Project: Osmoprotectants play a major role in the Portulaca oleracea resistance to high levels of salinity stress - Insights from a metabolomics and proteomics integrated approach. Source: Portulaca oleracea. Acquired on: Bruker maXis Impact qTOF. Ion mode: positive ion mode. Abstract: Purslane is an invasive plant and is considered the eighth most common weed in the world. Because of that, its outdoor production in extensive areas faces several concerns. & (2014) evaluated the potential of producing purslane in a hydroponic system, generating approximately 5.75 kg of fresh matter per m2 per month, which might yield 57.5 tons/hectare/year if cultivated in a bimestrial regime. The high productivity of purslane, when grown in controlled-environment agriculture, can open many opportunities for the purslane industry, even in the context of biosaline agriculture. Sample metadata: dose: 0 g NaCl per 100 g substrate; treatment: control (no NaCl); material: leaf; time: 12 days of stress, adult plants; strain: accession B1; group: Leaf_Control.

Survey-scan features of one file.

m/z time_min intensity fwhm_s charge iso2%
445.3 15.83 2.2e3 2 - -
408.3 15.83 2.2e3 5 - -
488.4 15.84 2.0e3 4 - -
707.5 15.84 1.5e3 5 - -
245.1 15.84 1.4e3 3 - -
780.6 15.84 1.2e3 3 - -
84.1 15.84 2.1e3 2 - -
327.2 15.85 1.7e3 4 - -
744.6 15.85 1.4e3 2 - -
494.6 15.85 1.3e3 7 - -
723.5 15.85 1.2e3 5 - -
634.5 15.86 1.4e3 3 - -
620.4 15.87 1.4e3 3 - -
752.0 15.87 1.3e3 6 - -
421.3 15.88 3.0e3 10 - -
702.5 15.88 2.9e3 12 - -
746.6 15.88 1.5e3 3 - -
809.6 15.89 1.3e3 3 - -
663.5 15.89 2.2e3 25 1 -
194.1 15.89 2.2e3 36 - -
370.3 15.89 2.1e3 4 - -
349.2 15.89 1.4e3 7 - -
637.3 15.90 2.5e3 4 - -
580.4 15.90 2.5e3 20 - -
407.3 15.90 1.3e3 3 - -
679.4 15.90 2.0e3 7 - -
427.2 15.90 1.9e3 2 - -
700.6 15.90 1.6e3 8 - -
780.6 15.90 1.3e3 2 - -
579.9 15.91 2.8e3 25 - -
613.5 15.91 1.8e3 7 - -
577.9 15.92 2.3e3 23 - -
393.3 15.92 2.2e3 5 - -
371.3 15.93 2.5e3 9 - -
628.5 15.93 1.4e3 6 - -
144.0 15.94 1.6e3 23 - -
591.4 15.94 2.3e3 25 - -
465.4 15.94 2.2e3 27 - -
551.6 15.94 1.8e3 29 - -
385.3 15.95 3.0e3 2 - -
576.4 15.95 1.8e3 8 - -
383.3 15.95 1.3e3 3 - -
656.5 15.96 2.1e3 10 - -
134.0 15.96 1.7e3 4 - -
245.2 15.96 1.6e3 2 - -
780.6 15.96 1.4e3 5 - -
422.4 15.96 1.8e3 7 - -
100.1 15.98 1.7e3 14 - -
503.3 15.98 2.2e3 25 - -
109.5 15.98 1.8e3 4 - -
339.3 15.98 1.7e3 23 - -
311.3 15.99 2.8e3 18 - -
147.0 15.99 1.4e3 2 - -
245.2 15.99 2.1e3 2 - -
532.4 15.99 1.7e3 15 - -
686.5 15.99 1.4e3 2 - -
590.4 15.99 1.4e3 3 - -
385.3 16.00 2.5e3 3 - -
612.5 16.00 2.0e3 8 - -
642.5 16.00 2.9e3 4 - -
754.0 16.00 2.2e3 51 - -
663.5 16.01 1.9e3 5 - -
523.6 16.01 1.7e3 11 - -
754.5 16.01 1.7e3 5 - -
647.4 16.01 1.5e3 3 - -
540.4 16.01 1.2e3 3 - -
385.3 16.02 2.3e3 5 - -
603.4 16.03 2.1e3 5 - -
568.5 16.03 2.1e3 10 - -
371.3 16.03 2.1e3 12 - -
584.5 16.04 1.9e3 10 - -
439.4 16.04 2.2e3 26 - -
554.4 16.05 2.8e3 5 - -
415.3 16.05 2.2e3 26 - -
559.4 16.05 2.6e3 4 - -
393.3 16.05 1.9e3 8 - -
510.4 16.05 1.5e3 2 - -
725.5 16.06 2.5e3 40 - -
515.4 16.06 1.8e3 4 - -
407.3 16.06 1.9e3 3 - -
546.4 16.07 1.3e3 3 - -
524.5 16.07 1.8e3 4 - -
150.1 16.08 2.0e3 3 - -
723.5 16.08 1.2e3 2 - -
239.1 16.09 2.5e3 16 - -
485.4 16.09 1.4e3 4 - -
441.4 16.09 1.7e3 10 - -
327.2 16.09 1.5e3 7 - -
111.1 16.09 1.3e3 3 - -
427.2 16.10 1.3e3 3 - -
477.8 16.10 1.3e3 2 - -
540.4 16.10 1.9e3 6 - -
385.3 16.11 2.0e3 2 - -
780.6 16.11 1.6e3 3 - -
725.0 16.12 2.4e3 43 - -
723.0 16.12 2.3e3 58 - -
694.5 16.12 1.5e3 8 - -
160.0 16.12 1.4e3 4 - -
694.0 16.14 2.6e3 31 - -
334.3 16.14 1.2e3 3 - -
144.0 16.14 2.4e3 27 - -
385.3 16.14 2.2e3 4 - -
584.5 16.14 1.9e3 3 - -
393.3 16.14 1.7e3 3 - -
283.2 16.15 1.8e3 19 - -
134.0 16.15 1.8e3 19 - -
383.2 16.15 1.3e3 4 - -
459.3 16.15 2.2e3 27 - -
147.0 16.15 1.8e3 7 - -
501.4 16.15 1.7e3 5 - -
457.3 16.16 1.5e3 8 - -
150.1 16.16 1.3e3 5 - -
432.3 16.16 1.1e3 2 - -
752.0 16.17 2.1e3 34 - -
385.3 16.18 1.9e3 4 - -
383.3 16.18 1.2e3 2 - -
781.1 16.19 1.5e3 4 - -
540.4 16.19 1.2e3 2 - -
469.3 16.20 2.4e3 5 - -
393.3 16.21 2.1e3 7 - -
615.5 16.21 1.4e3 2 - -
378.3 16.21 2.8e3 26 - -
250.2 16.21 2.3e3 69 - -
696.5 16.22 2.4e3 46 - -
809.6 16.22 1.4e3 5 - -
88.1 16.23 1.8e3 45 - -
728.6 16.23 1.8e3 6 - -
160.0 16.24 1.2e3 8 - -
452.4 16.24 2.0e3 4 - -
339.3 16.24 1.6e3 5 - -
754.5 16.25 1.9e3 12 - -
571.5 16.25 1.5e3 6 - -
305.1 16.25 1.8e3 8 - -
103.1 16.25 1.3e3 2 - -
696.0 16.26 2.9e3 24 - -
615.5 16.26 1.1e3 2 - -
301.1 16.26 1.7e3 7 - -
81.0 16.26 1.6e3 6 - -
780.6 16.26 1.6e3 8 - -
488.4 16.27 1.3e3 6 - -
408.3 16.29 1.5e3 3 - -
591.4 16.29 1.2e3 3 - -
91.0 16.29 1.9e3 14 - -
385.3 16.29 1.9e3 4 - -
319.3 16.30 1.7e3 5 - -
375.3 16.30 3.0e3 17 - -
429.2 16.30 2.8e3 11 - -
751.5 16.30 2.7e3 68 - -
150.1 16.30 1.6e3 4 - -
256.3 16.31 2.6e3 15 - -
503.3 16.31 1.6e3 5 - -
810.1 16.31 1.1e3 4 - -
353.3 16.31 2.6e3 13 - -
96.0 16.31 2.6e3 51 - -
371.3 16.32 2.2e3 7 - -
809.6 16.32 1.1e3 3 - -
459.3 16.32 1.3e3 3 - -
327.2 16.34 1.4e3 5 - -
783.0 16.34 1.2e3 2 - -
391.3 16.34 1.9e3 6 - -
457.3 16.35 2.7e3 16 - -
113.1 16.35 1.7e3 2 - -
812.1 16.35 1.4e3 3 - -
684.6 16.36 2.1e3 16 - -
494.6 16.36 1.9e3 22 - -
279.2 16.36 1.8e3 4 - -
523.6 16.36 1.6e3 3 - -
725.5 16.36 1.7e3 5 - -
106.0 16.36 1.5e3 8 - -
167.0 16.36 1.4e3 7 - -
247.2 16.37 2.2e3 5 - -
98.0 16.37 1.6e3 3 - -
194.1 16.38 2.5e3 11 - -
224.1 16.39 1.4e3 6 - -
780.6 16.39 1.4e3 2 - -
98.5 16.40 1.3e3 2 - -
256.3 16.42 2.0e3 2 - -
551.6 16.42 1.5e3 4 - -
162.0 16.42 1.6e3 7 - -
536.2 16.42 1.3e3 2 - -
301.1 16.42 1.1e3 2 - -
640.5 16.44 2.2e3 17 - -
150.1 16.44 1.4e3 7 - -
96.0 16.44 2.2e3 18 - -
241.2 16.45 2.1e3 8 - -
88.1 16.45 1.9e3 13 - -
160.0 16.45 1.7e3 4 - -
395.3 16.46 2.2e3 5 - -
410.3 16.46 2.2e3 8 - -
349.2 16.46 2.0e3 39 - -
147.1 16.46 2.2e3 5 - -
780.6 16.47 1.6e3 2 - -
557.1 16.47 1.6e3 2 - -
523.6 16.47 1.2e3 4 - -
91.0 16.48 1.6e3 11 - -
98.0 16.48 1.5e3 3 - -
754.5 16.49 1.9e3 4 - -
333.3 16.49 2.0e3 3 - -
494.6 16.50 1.3e3 1 - -
224.1 16.51 1.5e3 8 - -
596.5 16.51 2.2e3 16 - -
147.0 16.51 1.7e3 26 - -
429.3 16.52 1.2e3 3 - -
289.1 16.52 1.3e3 4 - -
339.3 16.54 1.4e3 13 - -
338.3 16.54 1.9e3 2 - -
557.4 16.54 1.5e3 6 - -
194.1 16.55 1.3e3 3 - -
457.3 16.57 2.2e3 5 - -
327.2 16.57 1.3e3 2 - -
150.1 16.57 1.2e3 3 - -
575.1 16.58 1.4e3 4 - -
301.1 16.58 1.2e3 4 - -
551.6 16.59 1.8e3 8 - -
383.3 16.59 1.3e3 5 - -
780.6 16.60 1.6e3 4 - -
339.3 16.60 1.5e3 4 - -
614.5 16.60 1.4e3 5 - -
723.0 16.60 1.3e3 3 - -
385.3 16.60 1.3e3 3 - -
134.0 16.60 1.7e3 18 - -
160.0 16.60 1.7e3 15 - -
754.5 16.60 1.4e3 5 - -
391.3 16.61 2.3e3 7 - -
494.6 16.61 2.1e3 12 - -
162.0 16.61 1.5e3 8 - -
781.1 16.61 1.3e3 3 - -
88.1 16.62 2.0e3 5 - -
552.5 16.62 1.9e3 13 - -
540.4 16.62 1.8e3 6 - -
694.0 16.62 1.5e3 5 - -
333.3 16.62 1.2e3 3 - -
501.4 16.62 1.7e3 6 - -
239.1 16.62 1.7e3 12 - -
696.5 16.62 1.6e3 6 - -
425.4 16.62 1.4e3 9 - -
195.1 16.63 2.5e3 17 - -
496.4 16.63 2.1e3 13 - -
144.0 16.63 1.6e3 9 - -
371.3 16.63 1.2e3 5 - -
668.0 16.64 1.3e3 4 - -
513.4 16.64 1.9e3 8 - -
452.4 16.66 2.2e3 14 - -
88.1 16.66 1.8e3 2 - -
606.9 16.67 3.0e3 17 - -
377.3 16.67 1.6e3 10 - -
301.1 16.67 1.4e3 2 - -
224.1 16.67 1.2e3 3 - -
611.4 16.67 1.7e3 5 - -
88.1 16.69 1.7e3 2 - -
438.4 16.71 1.5e3 5 - -
810.1 16.71 1.2e3 2 - -
540.4 16.72 1.6e3 3 - -
563.2 16.72 1.4e3 5 - -
614.5 16.72 1.2e3 3 - -
752.0 16.72 1.9e3 15 - -
211.0 16.72 1.7e3 4 - -
193.0 16.73 1.6e3 4 - -
99.5 16.73 1.6e3 4 - -
473.2 16.73 2.6e3 11 - -
391.3 16.73 1.9e3 8 - -
607.4 16.73 1.6e3 8 - -
547.2 16.74 1.5e3 5 - -
570.5 16.75 2.1e3 10 - -
511.2 16.75 1.4e3 4 - -
781.1 16.75 1.3e3 7 - -
96.0 16.75 1.5e3 10 - -
809.6 16.77 1.6e3 3 - -
341.3 16.77 1.5e3 2 - -
162.0 16.77 1.5e3 2 - -
150.1 16.78 1.4e3 9 - -
81.0 16.78 1.2e3 3 - -
393.3 16.80 2.9e3 3 - -
609.9 16.80 1.6e3 4 - -
447.3 16.80 1.2e3 2 - -
88.1 16.80 2.0e3 7 - -
301.1 16.80 1.5e3 4 - -
780.6 16.81 1.6e3 12 - -
377.3 16.81 1.4e3 2 - -
393.3 16.82 2.9e3 1 - -
339.3 16.82 1.2e3 1 - -
349.2 16.83 2.0e3 17 - -
393.3 16.83 2.9e3 2 - -
469.3 16.83 1.8e3 1 - -
372.2 16.85 1.2e3 5 - -
367.1 16.85 1.7e3 8 - -
609.4 16.86 3.0e3 23 - -
250.2 16.86 1.8e3 12 - -
88.1 16.86 1.8e3 3 - -
122.9 16.86 1.1e3 2 - -
609.9 16.87 1.4e3 4 - -
487.4 16.88 2.3e3 9 - -
469.3 16.88 1.8e3 3 - -
261.1 16.88 2.7e3 104 - -
523.4 16.88 2.0e3 5 - -
611.4 16.89 2.7e3 7 - -
669.4 16.89 2.6e3 8 - -
439.2 16.89 2.3e3 7 - -
754.0 16.89 1.5e3 8 - -
611.9 16.90 2.5e3 4 - -
341.3 16.90 1.6e3 7 - -
783.0 16.90 1.6e3 9 - -
531.4 16.90 1.4e3 3 - -
357.2 16.90 1.5e3 3 - -
217.1 16.91 2.6e3 5 - -
81.0 16.91 2.3e3 15 - -
507.1 16.91 1.8e3 3 - -
339.3 16.91 1.7e3 7 - -
480.2 16.91 1.1e3 5 - -
362.9 16.91 2.8e3 5 - -
103.1 16.91 2.7e3 13 - -
523.3 16.91 2.1e3 9 - -
501.4 16.91 2.1e3 7 - -
669.9 16.91 2.1e3 7 - -
546.4 16.91 1.4e3 4 - -
446.9 16.92 2.5e3 6 - -
294.9 16.92 2.0e3 4 - -
430.9 16.92 1.6e3 3 - -
545.4 16.92 1.4e3 5 - -
310.9 16.92 2.0e3 7 - -
455.1 16.92 1.6e3 12 - -
539.3 16.93 1.6e3 3 - -
261.1 16.93 2.2e3 7 - -
619.4 16.93 1.3e3 3 - -
812.6 16.93 1.1e3 2 - -
147.0 16.95 2.5e3 21 - -
172.1 16.95 2.1e3 6 - -
150.1 16.95 1.6e3 5 - -
232.9 16.95 2.6e3 9 - -
122.1 16.95 1.6e3 8 - -
570.5 16.95 1.5e3 2 - -
414.3 16.96 1.5e3 4 - -
561.4 16.96 1.2e3 2 - -
391.3 16.97 2.0e3 8 - -
540.4 16.97 1.9e3 8 - -
462.9 16.97 2.4e3 7 - -
304.3 16.97 1.6e3 5 - -
546.8 16.97 1.4e3 4 - -
496.4 16.98 2.2e3 5 - -
429.3 16.98 2.2e3 4 - -
783.5 16.98 1.7e3 4 - -
409.3 16.98 1.4e3 2 - -
326.9 16.98 2.9e3 7 - -
222.9 16.98 1.6e3 5 - -
473.3 16.99 1.9e3 5 - -
526.4 16.99 1.4e3 5 - -
426.8 17.00 2.1e3 5 - -
780.6 17.00 1.6e3 5 - -
369.4 17.00 1.2e3 4 - -
614.8 17.00 1.1e3 2 - -
551.6 17.00 2.1e3 12 - -
452.4 17.00 1.6e3 4 - -
494.8 17.01 2.9e3 5 - -
206.9 17.01 2.9e3 4 - -
347.3 17.01 2.3e3 8 - -
485.3 17.01 2.2e3 9 - -
409.3 17.01 2.0e3 3 - -
358.9 17.01 2.0e3 4 - -
232.1 17.01 1.7e3 4 - -
674.9 17.01 1.9e3 7 - -
342.9 17.02 2.6e3 5 - -
290.8 17.02 2.5e3 4 - -
494.6 17.02 2.4e3 18 - -
266.8 17.02 1.6e3 4 - -
371.3 17.02 1.6e3 3 - -
809.6 17.02 1.4e3 3 - -
510.8 17.02 1.4e3 3 - -
585.4 17.02 2.6e3 6 - -
248.9 17.02 2.6e3 8 - -
523.6 17.02 1.8e3 8 - -
616.9 17.02 1.5e3 5 - -
277.1 17.02 1.2e3 2 - -
112.9 17.03 2.9e3 9 - -
265.1 17.03 2.4e3 5 - -
341.2 17.03 2.2e3 6 - -
781.1 17.03 1.6e3 5 - -
389.1 17.03 1.3e3 2 - -
471.1 17.04 1.8e3 4 - -
373.1 17.04 1.7e3 2 - -
606.9 17.04 1.6e3 10 - -
229.2 17.04 1.6e3 2 - -
409.3 17.04 1.6e3 3 - -
327.1 17.05 2.8e3 3 - -
343.1 17.05 2.1e3 3 - -
195.1 17.05 1.9e3 9 - -
246.1 17.05 2.6e3 2 - -
751.5 17.05 1.4e3 5 - -
217.1 17.06 2.5e3 7 - -
241.2 17.06 2.1e3 1 - -
482.4 17.06 1.6e3 7 - -
485.8 17.06 2.9e3 3 - -
531.9 17.06 2.9e3 2 - -
158.0 17.06 1.3e3 1 - -
513.8 17.07 2.9e3 2 - -
205.0 17.07 2.8e3 3 - -
279.9 17.07 2.5e3 2 - -
469.8 17.07 2.4e3 2 - -
220.0 17.07 2.3e3 5 - -
135.9 17.07 2.3e3 7 - -
304.9 17.07 2.2e3 4 - -
